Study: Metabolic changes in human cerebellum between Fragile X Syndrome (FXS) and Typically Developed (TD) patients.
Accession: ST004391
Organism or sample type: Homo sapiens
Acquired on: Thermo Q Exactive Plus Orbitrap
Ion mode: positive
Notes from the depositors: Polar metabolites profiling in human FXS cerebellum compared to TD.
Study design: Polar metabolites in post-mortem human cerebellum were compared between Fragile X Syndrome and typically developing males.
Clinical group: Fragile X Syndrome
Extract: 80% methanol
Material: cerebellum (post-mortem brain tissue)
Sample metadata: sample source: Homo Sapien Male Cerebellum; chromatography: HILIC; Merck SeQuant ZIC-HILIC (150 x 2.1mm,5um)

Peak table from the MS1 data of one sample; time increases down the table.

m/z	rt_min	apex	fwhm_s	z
377.229	5.36	2.2e4	12	-
319.116	5.39	1.1e5	12	-
228.098	5.39	7.8e4	13	-
398.264	5.39	4.5e4	52	-
303.166	5.39	3.5e4	33	-
126.091	5.39	3.4e4	38	-
246.075	5.39	3.3e4	9	-
753.517	5.39	2.3e4	9	-
638.607	5.39	2.1e4	12	-
132.094	5.41	5.0e4	10	-
162.907	5.41	2.6e4	17	-
186.149	5.41	2.4e4	7	-
290.171	5.44	1.3e5	23	-
232.075	5.44	1.2e5	13	-
243.170	5.44	8.4e4	12	-
261.085	5.44	6.5e4	20	-
124.087	5.44	5.7e4	28	-
133.100	5.44	5.3e4	13	-
369.428	5.44	4.0e4	26	-
145.097	5.44	3.7e4	10	-
209.069	5.44	3.4e4	10	-
333.178	5.44	2.0e4	15	-
328.096	5.46	1.3e5	16	-
293.056	5.46	5.2e4	16	-
259.104	5.46	4.2e4	10	-
216.098	5.46	3.2e4	9	-
136.076	5.48	9.6e4	29	-
158.081	5.48	7.8e4	12	-
147.076	5.48	4.8e4	30	-
353.207	5.48	4.2e4	77	-
321.177	5.48	4.1e4	10	-
128.071	5.48	3.6e4	33	-
144.927	5.48	3.4e4	10	-
245.150	5.48	3.3e4	28	-
109.102	5.48	3.1e4	26	-
347.192	5.48	3.1e4	20	-
576.465	5.48	3.0e4	17	-
110.060	5.48	2.9e4	30	-
188.107	5.48	2.4e4	7	-
222.116	5.51	1.5e5	90	-
212.084	5.51	7.6e4	10	-
207.080	5.51	7.5e4	23	-
369.018	5.51	6.3e4	10	-
237.164	5.51	4.9e4	58	-
430.389	5.51	4.6e4	33	-
186.185	5.51	3.5e4	23	-
333.156	5.51	3.3e4	22	-
122.071	5.51	3.1e4	17	-
140.082	5.51	2.7e4	10	-
268.104	5.53	8.4e4	16	-
227.114	5.53	6.9e4	22	-
368.021	5.53	5.7e4	13	-
202.119	5.53	4.4e4	15	-
134.064	5.53	3.7e4	85	-
113.112	5.53	2.7e4	12	-
182.009	5.53	2.3e4	9	-
162.076	5.56	2.9e5	13	-
84.045	5.56	2.0e5	16	-
201.087	5.56	1.4e5	16	-
207.059	5.56	1.2e5	15	-
163.075	5.56	4.9e4	10	-
134.081	5.56	4.7e4	69	-
74.099	5.56	4.6e4	10	-
126.128	5.56	4.6e4	48	-
134.118	5.56	4.2e4	99	-
205.086	5.56	3.5e4	25	-
444.331	5.56	3.2e4	23	-
198.087	5.58	2.7e5	13	-
202.071	5.58	2.1e5	14	-
488.358	5.58	5.9e4	28	-
173.092	5.58	5.1e4	14	-
89.060	5.58	3.5e4	101	-
143.118	5.58	3.1e4	15	-
75.094	5.58	3.1e4	12	-
97.085	5.58	2.6e4	32	-
112.051	5.61	1.4e5	12	-
145.050	5.61	5.9e4	19	-
220.095	5.61	4.9e4	16	-
531.407	5.61	4.3e4	115	-
174.076	5.61	4.1e4	14	-
390.995	5.61	3.5e4	14	-
96.064	5.61	3.4e4	47	-
137.040	5.63	2.7e5	16	-
106.087	5.63	2.1e5	16	-
85.029	5.63	2.0e5	17	-
204.131	5.63	1.7e5	16	-
509.160	5.63	1.2e5	12	-
137.039	5.63	1.2e5	7	-
110.035	5.63	1.2e5	13	-
109.076	5.63	4.5e4	81	-
98.072	5.63	4.4e4	33	-
225.196	5.63	4.2e4	57	-
95.086	5.63	4.1e4	28	-
231.134	5.63	4.0e4	42	-
204.218	5.63	4.0e4	10	-
214.180	5.63	3.4e4	12	-
274.092	5.63	2.9e4	13	-
220.129	5.65	2.3e5	14	-
130.086	5.65	2.1e5	17	-
257.053	5.65	1.6e5	17	-
332.096	5.65	1.5e5	16	-
119.035	5.65	7.3e4	14	-
507.183	5.65	7.0e4	13	-
292.066	5.65	6.8e4	16	-
178.072	5.65	5.8e4	17	-
320.143	5.65	5.7e4	32	-
161.096	5.65	5.3e4	146	-
327.141	5.65	5.3e4	17	-
285.181	5.65	5.1e4	20	-
400.182	5.65	4.8e4	7	-
202.107	5.65	4.1e4	82	-
514.225	5.65	3.9e4	10	-
204.028	5.65	3.6e4	12	-
106.053	5.65	3.4e4	7	-
184.064	5.65	3.4e4	10	-
384.034	5.65	3.3e4	12	-
270.085	5.68	1.9e5	13	-
342.177	5.68	5.1e4	19	-
663.453	5.68	4.1e4	69	-
232.169	5.68	4.0e4	188	-
368.193	5.68	4.0e4	12	-
533.387	5.68	3.9e4	29	-
413.141	5.68	3.3e4	17	-
154.086	5.68	3.3e4	23	-
407.061	5.68	2.8e4	12	-
319.140	5.70	1.5e5	35	-
239.107	5.70	9.9e4	9	-
532.439	5.70	8.4e4	69	-
164.092	5.70	5.3e4	41	-
250.663	5.70	5.3e4	16	-
174.112	5.70	4.9e4	35	-
358.233	5.70	4.8e4	92	-
561.473	5.70	4.2e4	74	-
127.123	5.70	3.8e4	41	-
215.103	5.70	3.5e4	26	-
684.201	5.70	3.4e4	38	-
370.233	5.70	3.3e4	15	-
758.220	5.70	3.3e4	16	-
156.077	5.70	2.9e4	42	-
219.080	5.73	1.7e5	22	-
502.158	5.73	1.6e5	20	-
119.086	5.73	1.4e5	47	-
137.037	5.73	7.3e4	13	-
304.200	5.73	5.7e4	23	-
313.052	5.73	5.5e4	19	-
151.056	5.73	4.9e4	13	-
345.249	5.73	4.6e4	14	-
137.064	5.73	4.4e4	10	-
199.011	5.73	2.7e4	14	-
386.159	5.75	2.1e5	12	-
168.113	5.75	4.9e4	23	-
142.069	5.75	4.7e4	9	-
79.042	5.75	4.6e4	13	-
280.137	5.75	4.0e4	31	-
402.357	5.75	3.8e4	50	-
129.139	5.75	3.6e4	60	-
150.112	5.75	2.7e4	10	-
290.269	5.75	2.4e4	39	-
214.119	5.77	1.6e5	25	-
473.178	5.77	1.3e5	12	-
276.155	5.77	7.3e4	26	-
233.113	5.77	4.0e4	14	-
103.087	5.77	3.7e4	55	-
140.082	5.77	3.4e4	15	-
156.042	5.77	3.3e4	12	-
111.044	5.77	3.1e4	73	-
136.112	5.77	2.4e4	6	-
102.055	5.80	1.8e5	13	-
87.027	5.80	6.6e4	12	-
249.000	5.80	5.8e4	12	-
365.207	5.80	5.1e4	60	-
124.087	5.80	4.9e4	12	-
194.022	5.80	4.8e4	10	-
217.064	5.80	3.8e4	6	-
134.031	5.80	3.7e4	7	-
136.087	5.80	3.4e4	47	-
188.092	5.80	2.4e4	13	-
258.108	5.82	2.3e5	13	-
279.134	5.82	2.2e5	32	-
148.043	5.82	2.2e5	15	-
159.092	5.82	1.2e5	12	-
118.065	5.82	9.3e4	16	-
151.058	5.82	8.0e4	9	-
175.108	5.82	6.0e4	29	-
249.061	5.82	5.2e4	10	-
416.286	5.82	4.5e4	20	-
253.129	5.82	4.3e4	20	-
193.968	5.82	3.9e4	10	-
130.065	5.82	3.4e4	9	-
125.082	5.82	3.0e4	19	-
119.126	5.82	3.0e4	15	-
334.172	5.82	2.8e4	25	-
310.140	5.85	1.9e5	23	-
126.066	5.85	1.5e5	16	-
146.060	5.85	1.4e5	13	-
254.111	5.85	7.7e4	20	-
132.081	5.85	6.4e4	19	-
144.081	5.85	5.7e4	15	-
302.043	5.85	3.8e4	12	-
319.107	5.85	3.7e4	10	-
259.086	5.85	2.9e4	6	-
314.171	5.85	2.8e4	9	-
348.170	5.85	2.6e4	13	-
200.128	5.85	2.5e4	13	-
219.174	5.85	2.2e4	19	-
332.121	5.87	4.6e4	13	-
146.027	5.87	4.4e4	13	-
209.069	5.87	4.0e4	19	-
212.081	5.87	3.8e4	26	-
348.095	5.87	3.5e4	6	-
126.091	5.87	3.4e4	28	-
206.095	5.87	3.3e4	13	-
272.258	5.87	2.0e4	13	-
251.069	5.90	2.9e5	15	-
188.128	5.90	1.4e5	28	-
339.164	5.90	6.5e4	19	-
366.213	5.90	6.2e4	22	-
171.076	5.90	4.7e4	25	-
283.129	5.90	3.9e4	16	-
285.119	5.90	2.7e4	9	-
145.170	5.90	2.6e4	19	-
156.102	5.90	2.4e4	23	-
246.091	5.92	1.5e5	13	-
172.060	5.92	1.4e5	12	-
234.145	5.92	8.3e4	15	-
211.069	5.92	5.7e4	10	-
355.137	5.92	3.1e4	7	-
203.139	5.92	3.0e4	7	-
176.038	5.94	1.5e5	12	-
162.076	5.94	1.1e5	13	-
404.214	5.94	7.2e4	29	-
126.055	5.94	4.9e4	48	-
185.165	5.94	4.2e4	61	-
122.078	5.94	2.7e4	9	-
307.948	5.94	2.5e4	13	-
201.087	5.97	2.6e5	15	1
317.182	5.97	1.6e5	22	-
179.049	5.97	1.5e5	23	-
158.027	5.97	4.8e4	13	-
343.234	5.97	4.0e4	19	-
180.067	5.97	3.9e4	88	-
491.246	5.97	3.8e4	20	-
162.022	5.97	2.8e4	19	-
316.175	5.97	2.4e4	18	-
278.248	5.97	2.0e4	15	-
144.066	5.99	6.8e4	26	-
194.102	5.99	6.1e4	26	-
128.107	5.99	4.2e4	131	-
275.995	5.99	3.9e4	16	-
205.056	5.99	2.8e4	7	-
162.112	5.99	2.4e4	15	-
183.074	6.02	6.3e4	19	-
311.137	6.02	4.4e4	7	-
107.071	6.02	4.1e4	157	-
90.055	6.02	3.4e4	16	-
159.989	6.02	3.0e4	16	-
149.060	6.02	2.5e4	9	-
269.113	6.04	1.4e5	42	-
318.192	6.04	4.8e4	12	-
385.255	6.04	3.5e4	28	-
147.076	6.04	3.2e4	28	-
208.133	6.04	3.2e4	56	-
180.159	6.04	2.7e4	22	-
172.120	6.04	2.5e4	9	-
167.107	6.04	2.5e4	7	-
133.101	6.04	2.5e4	15	-
220.011	6.07	5.0e4	13	-
343.136	6.07	4.4e4	6	-
124.087	6.07	4.2e4	28	-
214.180	6.07	3.1e4	9	-
171.142	6.07	2.7e4	29	-
97.085	6.07	2.5e4	28	-
79.042	6.07	2.5e4	22	-
195.088	6.07	2.2e4	13	-
139.050	6.09	2.9e5	13	-
199.063	6.09	1.5e5	12	-
170.970	6.09	9.6e4	12	-
142.098	6.09	3.6e4	69	-
264.979	6.09	2.4e4	6	-
138.055	6.12	2.7e5	18	-
487.178	6.12	2.4e5	10	1
186.076	6.12	2.4e5	15	-
119.016	6.12	8.2e4	15	-
455.180	6.12	5.7e4	13	-
168.066	6.12	5.3e4	15	-
140.082	6.12	2.9e4	29	-
148.988	6.12	2.4e4	9	-
262.086	6.12	2.0e4	10	-
130.061	6.14	2.9e5	12	-
267.155	6.14	2.2e5	15	1
263.081	6.14	1.2e5	82	1
150.078	6.14	6.8e4	18	-
226.180	6.14	3.6e4	26	-
113.112	6.14	3.0e4	41	-
147.065	6.14	2.1e4	10	-
284.160	6.16	7.5e4	34	-
477.163	6.16	7.4e4	15	-
321.111	6.16	4.1e4	19	-
509.160	6.16	3.4e4	6	-
758.220	6.16	3.1e4	26	-
369.428	6.16	2.8e4	10	-
182.009	6.16	2.5e4	22	-
244.079	6.19	1.6e5	19	-
307.165	6.19	9.7e4	15	-
156.042	6.19	4.6e4	23	-
295.184	6.19	4.5e4	19	-
230.248	6.19	3.5e4	79	-
303.166	6.19	3.1e4	18	-
392.287	6.19	3.0e4	20	-
367.197	6.19	2.9e4	10	-
287.081	6.19	2.8e4	20	-
258.145	6.19	2.7e4	19	-
78.956	6.19	2.4e4	9	-
229.235	6.19	2.4e4	19	-
231.134	6.19	2.3e4	13	-
270.117	6.19	1.9e4	12	-
146.980	6.21	1.5e5	10	-
154.086	6.21	3.1e4	38	-
106.053	6.21	3.0e4	47	-
107.049	6.21	3.0e4	20	-
277.199	6.24	1.3e5	152	-
224.113	6.24	5.8e4	20	-
533.442	6.24	2.4e4	19	-
132.089	6.24	1.9e4	12	-
205.118	6.26	8.5e4	15	-
228.196	6.26	5.2e4	189	-
200.201	6.26	4.2e4	19	-
241.180	6.26	3.4e4	51	-
93.041	6.26	2.8e4	35	-
160.901	6.26	2.5e4	13	-
359.239	6.29	5.9e4	25	-
260.647	6.29	5.6e4	13	-
256.916	6.29	2.9e4	22	-
89.073	6.29	2.4e4	38	-
222.962	6.29	2.3e4	16	-
140.107	6.29	2.2e4	12	-
204.134	6.31	2.3e5	16	1
120.066	6.31	9.5e4	20	-
240.157	6.31	4.1e4	7	-
261.144	6.31	3.9e4	10	-
158.118	6.31	3.2e4	35	-
144.077	6.31	2.9e4	6	-
262.085	6.31	2.6e4	13	-
194.048	6.33	2.1e5	23	-
197.114	6.33	1.6e5	13	-
153.054	6.33	1.2e5	13	-
124.087	6.33	6.5e4	9	-
116.962	6.33	5.9e4	67	-
113.104	6.33	3.8e4	38	-
146.027	6.33	3.8e4	35	-
187.098	6.33	3.7e4	13	-
309.041	6.33	3.3e4	22	-
576.465	6.33	3.2e4	35	-
135.030	6.33	3.1e4	10	-
186.149	6.33	2.9e4	19	-
242.158	6.33	2.5e4	19	-
180.102	6.33	2.5e4	28	-
154.098	6.33	2.4e4	7	-
297.242	6.33	2.1e4	15	-
148.097	6.36	1.7e5	60	-
267.059	6.36	1.7e5	15	-
273.130	6.36	4.8e4	13	-
188.092	6.36	3.8e4	39	-
212.033	6.36	2.6e4	16	-
171.186	6.36	2.3e4	15	-
182.048	6.38	4.0e4	10	-
133.061	6.38	3.5e4	16	-
241.658	6.38	3.2e4	18	-
228.269	6.38	2.9e4	9	-
178.107	6.38	2.1e4	10	-
247.092	6.41	2.1e5	15	-
288.228	6.41	7.2e4	18	-
189.073	6.41	7.1e4	13	-
193.134	6.41	5.4e4	173	-
150.113	6.41	2.7e4	34	-
158.992	6.41	2.5e4	15	-
211.169	6.41	2.2e4	13	-
152.071	6.43	2.0e5	15	-
296.124	6.43	1.1e5	32	-
174.087	6.43	6.7e4	13	-
198.099	6.43	6.1e4	13	-
268.127	6.43	5.3e4	16	-
709.490	6.43	4.9e4	99	-
153.041	6.43	4.6e4	15	-
188.105	6.43	4.2e4	16	-
350.084	6.43	4.2e4	9	-
234.185	6.43	3.7e4	25	-
136.087	6.43	2.9e4	20	-
173.165	6.43	2.3e4	13	-
345.129	6.46	2.1e5	12	1
175.023	6.46	8.8e4	10	-
398.195	6.46	6.6e4	16	-
236.073	6.46	5.5e4	13	-
166.072	6.46	4.8e4	10	-
314.171	6.46	4.4e4	23	-
197.005	6.46	3.8e4	10	-
274.140	6.46	3.3e4	28	-
317.111	6.46	2.8e4	18	-
357.249	6.46	2.8e4	9	-
753.517	6.46	2.6e4	32	-
